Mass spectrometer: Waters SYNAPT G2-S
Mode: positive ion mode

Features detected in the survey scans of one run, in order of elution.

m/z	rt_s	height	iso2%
489.3170	343	3.5e2	-
413.2663	343	3.4e2	-
167.1548	343	3.1e2	-
178.1236	343	2.8e2	-
181.1329	343	2.4e2	-
779.1473	348	1.4e3	-
309.2158	348	1.4e3	-
273.1667	348	1.3e3	-
182.1906	348	1.3e3	-
211.0611	348	1.2e3	-
274.0925	348	1.1e3	-
228.0878	348	9.4e2	-
486.5014	348	9.1e2	-
409.1826	348	8.0e2	-
323.1958	348	7.8e2	-
322.2124	348	7.5e2	-
209.0487	348	6.9e2	-
374.1553	348	6.7e2	-
214.2528	348	5.7e2	-
341.3521	348	5.2e2	-
305.1863	348	5.1e2	-
459.4731	348	5.0e2	-
421.2703	348	4.1e2	-
708.1280	348	3.6e2	-
533.3419	348	3.3e2	-
751.2307	351	1.4e3	-
426.3203	351	1.3e3	-
298.0922	351	1.0e3	-
124.0875	351	9.2e2	-
447.2487	351	7.0e2	-
194.1178	351	6.8e2	-
431.2739	351	6.4e2	-
209.2004	351	5.6e2	-
610.3338	351	5.4e2	-
375.2129	351	4.8e2	-
225.1599	351	4.5e2	-
286.3105	351	4.5e2	-
222.1690	351	4.1e2	-
170.1295	351	3.8e2	-
608.3813	351	3.5e2	-
105.0331	351	3.2e2	-
782.1395	351	3.2e2	-
615.3089	351	2.9e2	-
308.1853	355	1.3e3	-
231.0872	355	1.1e3	-
726.2252	355	1.1e3	-
214.1435	355	8.3e2	-
592.3218	355	7.9e2	-
732.4350	355	4.9e2	-
388.3925	355	4.8e2	-
432.2796	355	4.7e2	-
140.0022	355	4.4e2	-
234.1853	355	3.7e2	-
722.5058	360	1.2e3	-
780.1469	360	9.7e2	-
160.9015	360	7.9e2	-
781.1466	360	7.9e2	-
331.2081	360	7.0e2	-
726.2323	360	6.9e2	-
314.2769	360	6.2e2	-
125.0712	360	6.0e2	-
395.1673	360	3.8e2	-
223.2159	360	3.4e2	-
109.1018	360	3.2e2	-
287.2356	363	1.3e3	-
116.0709	363	1.2e3	-
203.1789	363	1.2e3	-
277.1040	363	1.2e3	-
611.2544	363	1.2e3	-
585.2824	363	1.1e3	-
568.2643	363	1.0e3	-
146.1181	363	9.0e2	-
173.1298	363	8.8e2	-
270.2286	363	8.4e2	-
179.0359	363	7.5e2	-
335.0724	363	7.5e2	-
129.0548	363	7.4e2	-
212.2387	363	7.4e2	-
364.2892	363	7.0e2	-
637.2697	363	6.7e2	-
176.8757	363	6.5e2	-
683.2532	363	5.6e2	-
171.1164	363	4.7e2	-
439.1932	363	4.5e2	-
289.1408	363	4.4e2	-
347.1840	363	4.3e2	-
259.2805	363	3.0e2	-
152.0577	368	1.4e3	-
687.2097	368	1.1e3	-
836.2474	368	8.3e2	-
552.2693	368	7.8e2	-
317.0625	368	7.3e2	-
340.2031	368	6.7e2	-
707.1280	368	6.5e2	-
106.0505	368	5.6e2	-
222.1706	368	5.2e2	-
668.4002	368	5.1e2	-
399.2486	368	4.6e2	-
176.1277	368	4.5e2	-
635.2550	368	4.0e2	-
